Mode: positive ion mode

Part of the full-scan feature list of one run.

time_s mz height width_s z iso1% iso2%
487 546.390 1.4e4 4 1 31 9
488 568.371 6.2e3 4 1 42 -
488 713.443 5.6e3 15 - - -
488 824.532 4.2e3 16 - - -
488 349.183 4.2e3 57 - - -
488 473.487 1.2e4 7 - - -
488 714.502 9.3e3 4 1 39 -
488 822.528 9.2e3 7 - - -
488 812.601 8.7e3 10 - - -
488 511.218 8.4e3 4 1 24 -
488 848.537 7.8e3 4 1 32 -
488 821.527 6.9e3 5 - - -
488 723.814 5.9e3 2 - - -
488 739.520 4.6e3 7 - - -
488 783.069 4.4e3 3 - - -
488 341.180 4.4e3 4 - - -
488 853.549 3.7e3 3 - - -
489 804.839 3.1e4 3 1 7 22
489 405.261 2.8e4 84 - - -
489 792.564 2.7e4 4 1 41 -
489 854.563 2.4e4 3 1 41 -
489 625.392 2.2e4 15 1 34 -
489 740.527 1.8e4 3 - - -
489 380.208 1.7e4 4 1 24 39
489 872.534 1.7e4 4 1 43 -
489 725.830 1.7e4 3 1 7 -
489 856.574 1.5e4 3 1 34 25
489 790.559 1.5e4 3 1 34 -
489 802.534 1.4e4 3 - - -
489 850.550 1.4e4 4 1 36 68
489 794.582 1.3e4 4 - - -
489 681.576 1.3e4 3 1 41 -
489 563.233 1.2e4 3 1 25 -
489 700.489 1.2e4 3 - - -
489 764.546 1.1e4 3 1 31 -
489 742.547 1.0e4 4 - - -
489 770.499 1.0e4 14 1 60 38
489 745.475 1.0e4 2 - - -
489 789.558 9.3e3 2 - - -
489 836.605 9.2e3 3 1 25 -
489 630.445 8.4e3 3 1 31 -
489 780.832 8.3e3 2 - - -
489 247.241 7.2e3 3 1 17 -
489 876.569 5.8e3 4 1 39 49
489 495.473 5.5e3 2 - - -
489 808.870 5.4e3 3 - - -
489 818.592 5.2e3 10 - - -
489 803.517 4.8e3 3 - - -
489 670.421 4.7e3 12 1 27 -
489 363.286 4.7e3 3 - - -
489 846.528 4.6e3 3 1 29 -
489 721.471 4.4e3 3 - - -
489 738.526 4.0e3 3 - - -
489 413.266 1.4e4 13 1 23 -
489 835.658 8.2e3 3 - - -
489 340.293 8.2e3 14 - - -
489 867.539 6.3e3 9 - - -
489 378.208 5.9e3 4 - - -
489 283.261 5.5e3 2 - - -
489 599.502 5.1e3 12 1 39 -
489 667.488 4.5e3 3 1 40 -
489 729.521 4.2e3 2 - - -
489 747.483 4.2e3 5 - - -
490 149.931 8.1e3 26 - - -
490 651.565 8.1e3 4 1 45 -
490 524.370 3.6e3 4 - - -
490 220.023 5.4e3 11 - - -
490 158.153 3.8e3 43 - - -
491 236.073 6.2e3 3 - - -
491 445.338 3.9e3 4 - - -
491 792.582 1.1e4 8 - - -
491 719.627 6.0e3 4 1 58 22
491 788.615 1.8e4 15 1 43 -
491 365.301 7.7e3 3 - - -
492 745.561 5.5e3 8 - - -
492 762.588 1.1e4 9 - - -
492 236.070 6.4e3 12 - - -
493 220.026 4.9e3 7 - - -
493 718.545 4.3e3 4 - - -
493 351.288 1.8e4 3 1 20 -
493 383.204 1.1e4 23 - - -
493 350.280 7.4e3 3 - - -
493 718.558 4.0e3 3 - - -
493 280.095 4.2e3 14 - - -
494 451.316 2.4e4 3 1 22 -
494 494.567 1.2e4 4 1 38 -
494 399.252 3.8e3 10 - - -
494 471.328 3.6e3 4 - - -
495 229.139 9.2e3 5 - - -
495 149.082 5.4e3 51 - - -
495 767.547 5.1e3 3 - - -
495 279.092 2.1e4 33 - - -
495 341.304 4.0e3 4 - - -
496 357.137 7.9e3 76 - - -
496 354.284 7.9e3 63 - - -
497 640.585 5.3e3 4 1 41 -
497 336.327 2.1e4 3 1 23 -
497 516.384 4.3e3 23 - - -
497 610.575 5.3e3 4 1 42 -
498 217.107 8.1e3 2 - - -
499 699.537 3.9e3 13 - - -
499 767.564 3.8e3 3 - - -
499 677.552 6.8e3 6 1 42 -
499 445.331 3.8e3 2 - - -
499 247.167 4.3e3 7 - - -
500 471.328 3.8e3 10 - - -
501 724.519 5.8e3 5 - - -
501 406.267 5.6e3 9 - - -
501 757.547 6.5e3 4 - - -
501 248.055 4.6e3 15 - - -
501 247.163 4.5e3 2 - - -
501 445.338 3.6e3 3 - - -
502 166.105 6.6e3 36 - - -
502 434.274 5.7e3 9 - - -
502 341.304 2.7e4 3 1 21 -
502 425.214 8.9e3 55 1 21 -
502 312.091 5.8e3 4 1 25 26
502 685.433 1.3e4 9 1 41 9
503 371.099 4.5e3 3 1 41 -
503 445.332 3.8e3 10 - - -
503 633.149 5.1e3 3 - - -
503 150.102 4.7e3 47 - - -
503 355.068 4.3e3 3 - - -
504 709.506 6.4e3 15 1 30 -
505 361.231 7.5e3 5 - - -
505 584.264 4.6e3 3 - - -
505 752.513 3.7e3 3 - - -
506 522.597 1.4e4 4 1 36 8
506 299.141 5.9e3 3 - - -
506 472.359 4.0e3 11 - - -
506 663.452 2.1e4 12 - - -
506 165.112 3.6e3 62 - - -
506 820.608 3.6e3 3 - - -
507 776.579 4.7e3 2 - - -
507 236.070 6.2e3 3 1 15 -
508 136.021 6.4e3 171 - - -
508 737.515 5.5e3 4 1 41 -
509 688.533 1.8e4 4 - - -
509 689.545 9.2e3 6 1 34 8
509 693.491 8.7e3 4 1 39 -
509 638.613 3.8e3 2 1 45 -
510 644.508 2.2e4 4 1 36 -
510 649.463 1.6e4 4 1 32 7
510 209.202 2.4e4 2 - - -
510 284.296 2.3e4 3 1 20 -
510 332.332 1.7e4 2 - - -
510 312.329 1.3e4 2 - - -
510 478.334 8.3e3 2 - - -
510 280.095 7.7e3 3 - - -
510 316.928 7.6e3 2 - - -
510 167.993 7.5e3 1 - - -
510 132.054 3.8e3 2 - - -
510 340.301 3.7e3 3 - - -
511 474.267 5.2e3 10 - - -
511 471.332 4.5e3 5 - - -
511 605.438 3.1e4 3 1 32 -
511 600.482 2.2e4 4 1 31 7
511 556.457 1.9e4 4 1 31 7
511 584.485 5.3e3 3 1 34 -
511 517.386 2.3e4 4 1 29 5
511 512.429 6.5e3 4 1 33 -
511 406.264 4.8e3 16 - - -
511 540.462 4.4e3 4 - - -
512 229.142 9.9e3 5 - - -
512 217.104 8.2e3 44 - - -
513 762.601 4.8e3 4 - - -
514 359.240 7.5e3 61 1 21 -
515 261.130 7.9e3 62 - - -
515 248.059 4.4e3 3 - - -
515 110.071 6.5e3 93 - - -
515 413.474 1.5e4 2 1 6 -
515 149.023 1.4e4 3 - - -
515 762.585 5.6e3 3 - - -
515 150.103 4.6e3 35 - - -
515 121.028 4.0e3 3 - - -
516 166.104 6.8e3 28 - - -
516 429.240 5.1e3 4 1 32 17
516 261.133 8.2e3 4 - - -
517 220.026 5.6e3 21 - - -
518 229.142 7.8e3 2 - - -
519 433.268 5.3e3 7 - - -
519 401.340 5.1e3 3 - - -
519 118.065 6.3e3 3 - - -
519 669.421 4.3e3 2 - - -
519 762.601 4.1e3 4 - - -
520 234.040 2.0e4 151 1 16 -
520 550.627 9.0e3 5 1 43 11
520 220.026 6.5e3 3 - - -
520 755.536 5.0e3 5 - - -
520 229.139 7.6e3 2 - - -
520 459.301 7.2e3 3 1 35 -
520 706.533 5.9e3 11 - - -
520 762.587 3.6e3 10 - - -
520 248.055 5.3e3 10 - - -
520 149.082 4.8e3 29 - - -
521 706.534 5.9e3 12 - - -
522 756.544 4.1e3 4 - - -
523 261.130 6.8e3 8 - - -
525 321.315 1.5e4 3 1 21 -
525 338.673 4.5e3 2 - - -
525 220.026 6.0e3 5 - - -
527 229.139 6.8e3 8 - - -
529 165.112 3.8e3 11 - - -
530 312.325 1.0e4 4 1 25 5
530 220.023 5.8e3 4 1 15 -
530 248.055 4.6e3 6 - - -
532 808.578 5.5e3 14 - - -
532 441.294 4.4e3 5 1 25 -
533 520.508 6.2e3 8 1 42 -
534 220.026 5.9e3 2 - - -
534 236.070 3.8e3 12 - - -
534 248.059 3.9e3 1 - - -
535 229.142 6.0e3 3 - - -
537 248.059 3.6e3 3 - - -
540 332.331 1.5e4 2 - - -
540 312.331 9.8e3 1 - - -
540 316.930 9.7e3 2 - - -
540 280.099 9.4e3 2 - - -
540 310.311 8.2e3 2 - - -
540 167.992 6.7e3 2 - - -
540 382.318 3.8e3 1 - - -
541 220.026 5.5e3 13 - - -
541 149.931 1.8e4 70 - - -
541 248.055 4.0e3 8 - - -
546 217.104 5.6e3 2 - - -
548 229.142 6.7e3 11 - - -
551 488.362 4.3e3 3 - - -
551 217.107 6.3e3 3 - - -
553 229.139 5.7e3 10 - - -
553 220.026 5.7e3 6 - - -
554 229.142 6.1e3 4 - - -
555 279.092 7.0e3 9 - - -
556 236.070 3.9e3 11 1 13 -
556 359.238 3.7e3 6 - - -
558 808.576 3.7e3 14 - - -
559 220.023 5.5e3 3 - - -
559 217.107 7.2e3 5 - - -
560 248.055 3.7e3 16 - - -
560 532.388 5.1e3 3 - - -
560 279.092 8.3e3 4 - - -
560 782.567 7.4e3 3 - - -
561 147.931 1.8e4 73 - - -
564 279.096 7.8e3 6 - - -
566 359.243 4.1e3 7 - - -
567 429.372 6.7e3 3 - - -
568 261.130 7.8e3 46 1 13 -
570 209.200 2.0e4 2 - - -
570 332.333 1.6e4 2 - - -
570 312.328 1.1e4 2 - - -
570 310.311 7.8e3 1 - - -
570 167.992 7.6e3 1 - - -
571 236.073 4.7e3 6 - - -
571 359.238 4.6e3 16 - - -
571 102.091 4.5e3 44 - - -
571 166.105 6.9e3 45 - - -
573 220.023 5.9e3 5 - - -
573 569.364 3.8e3 4 1 39 21
573 553.629 3.6e3 3 - - -
575 761.592 4.2e3 2 - - -
576 261.130 8.8e3 9 - - -
579 359.238 3.9e3 4 1 29 -
579 229.142 8.5e3 5 - - -
581 236.073 4.1e3 3 - - -
581 137.107 4.3e3 145 - - -
583 744.588 3.8e3 43 - - -
584 220.026 5.4e3 6 - - -
588 229.139 8.7e3 8 - - -
589 220.026 5.4e3 4 - - -
591 236.070 5.0e3 9 - - -
593 220.023 5.1e3 3 1 15 -
593 416.362 4.0e3 5 1 30 -
594 229.139 8.3e3 4 - - -
594 359.241 4.5e3 20 - - -
594 761.584 4.2e3 19 1 23 -
595 220.026 5.1e3 2 - - -
596 236.073 4.8e3 3 - - -
599 220.026 5.1e3 2 - - -
600 284.297 2.2e4 2 - - -
600 209.201 2.0e4 2 - - -
600 338.342 1.1e4 1 - - -
600 140.999 8.9e3 1 - - -
600 280.095 6.6e3 2 - - -
600 393.212 5.9e3 1 - - -
600 167.992 5.8e3 2 - - -
600 100.112 4.9e3 24 - - -
600 179.063 4.1e3 2 - - -
601 808.579 7.0e3 24 - - -
601 532.383 6.5e3 9 - - -
601 236.070 5.9e3 13 - - -
601 248.055 4.2e3 3 - - -
601 125.085 2.3e4 165 - - -
601 123.092 1.3e4 146 - - -
602 229.142 9.4e3 6 - - -
602 109.076 6.4e3 170 - - -
602 783.567 6.1e3 13 - - -
605 261.130 9.8e3 20 - - -
607 783.562 5.9e3 7 - - -
607 359.244 4.4e3 3 - - -
607 808.582 6.2e3 3 1 51 -
608 261.130 9.3e3 3 - - -
608 220.026 5.1e3 3 - - -
608 558.483 1.8e4 5 1 33 8
608 518.490 1.3e4 5 1 35 -
608 492.476 8.1e3 5 1 38 7
609 532.470 8.2e3 3 1 41 -
611 808.576 6.4e3 11 - - -
612 429.372 2.4e4 5 - - -
612 430.377 1.3e4 5 1 22 4
613 783.568 5.7e3 8 - - -
613 576.403 4.9e3 3 - - -
613 220.023 5.3e3 4 - - -
613 261.130 1.0e4 4 1 13 -
613 532.381 5.9e3 8 - - -
613 124.202 4.6e3 79 - - -
614 229.139 9.5e3 12 - - -
614 620.435 3.8e3 6 - - -
615 229.142 9.3e3 10 - - -
623 236.070 5.8e3 5 - - -
623 279.096 7.1e3 3 - - -
623 229.142 8.4e3 5 - - -
625 220.026 4.8e3 4 - - -
625 229.139 8.5e3 4 1 26 -
625 488.363 3.7e3 3 - - -
626 279.096 8.3e3 2 - - -
627 220.023 5.3e3 8 1 16 -
628 220.026 5.8e3 4 - - -
630 338.341 1.3e4 1 1 26 -
630 310.311 1.1e4 1 - - -
630 393.212 9.0e3 2 - - -
630 280.098 8.0e3 2 - - -
630 316.929 6.3e3 2 - - -
630 167.991 6.2e3 1 - - -
630 371.363 3.9e3 3 - - -
631 111.091 1.5e4 4 1 9 -
632 97.076 9.8e3 5 - - -
632 149.082 5.2e3 86 - - -
633 158.027 3.7e3 32 - - -
633 197.173 1.1e4 70 - - -
634 102.128 2.3e4 6 - - -
634 488.356 4.8e3 5 1 31 -
634 534.483 3.6e3 4 - - -
634 326.874 6.2e3 3 1 17 -
634 337.105 3.8e3 3 - - -
635 106.059 2.8e4 1 - - -
635 361.234 2.4e4 3 1 15 -
635 359.239 1.9e4 3 1 17 -
635 145.263 1.4e4 1 - - -
635 149.932 1.3e4 2 - - -
635 229.139 1.3e4 2 - - -
635 121.966 1.3e4 2 - - -
635 185.114 1.1e4 4 - - -
635 301.073 8.4e3 3 1 19 -
635 425.213 6.2e3 3 - - -
635 254.138 6.1e3 2 - - -
635 441.297 5.2e3 3 - - -
635 62.931 4.4e3 2 - - -
635 158.964 2.9e4 3 - - -
635 125.086 2.8e4 7 - - -
635 118.122 2.7e4 6 - - -
635 669.417 2.5e4 2 1 32 -
635 217.104 1.9e4 4 - - -
635 479.250 1.6e4 2 1 21 -
635 166.106 1.5e4 6 - - -
635 148.086 1.4e4 3 - - -
635 713.439 1.1e4 2 - - -
635 138.103 1.0e4 88 - - -
635 189.113 7.4e3 6 - - -
635 150.102 6.8e3 8 - - -
635 162.102 5.3e3 6 - - -
635 177.112 5.3e3 3 - - -
635 447.899 5.2e3 2 - - -
635 191.129 4.6e3 2 - - -
635 316.928 3.9e3 2 - - -
635 576.409 1.0e4 3 - - -
635 532.382 1.0e4 5 - - -
635 110.071 8.4e3 78 - - -
635 620.436 7.9e3 2 - - -
635 207.123 5.6e3 2 - - -
635 453.233 5.2e3 2 - - -
636 261.130 3.1e4 3 - - -
636 666.483 3.1e4 1 - - -
636 305.157 2.9e4 2 - - -
636 437.237 1.4e4 3 - - -
636 902.582 1.3e4 1 - - -
636 854.557 1.2e4 2 - - -
636 866.513 7.2e3 1 - - -
636 797.512 2.1e4 2 - - -
636 795.575 2.1e4 2 - - -
636 912.522 2.0e4 1 - - -
636 783.068 1.4e4 2 - - -
636 896.539 1.3e4 2 - - -
636 818.589 1.1e4 3 - - -
636 923.494 7.7e3 2 - - -
636 781.058 7.4e3 1 - - -
636 790.560 3.1e4 2 - - -
636 793.066 2.8e4 1 2 82 -
636 750.040 2.7e4 1 - - -
636 870.546 2.4e4 1 - - -
636 494.809 2.3e4 1 - - -
636 777.553 1.7e4 2 - - -
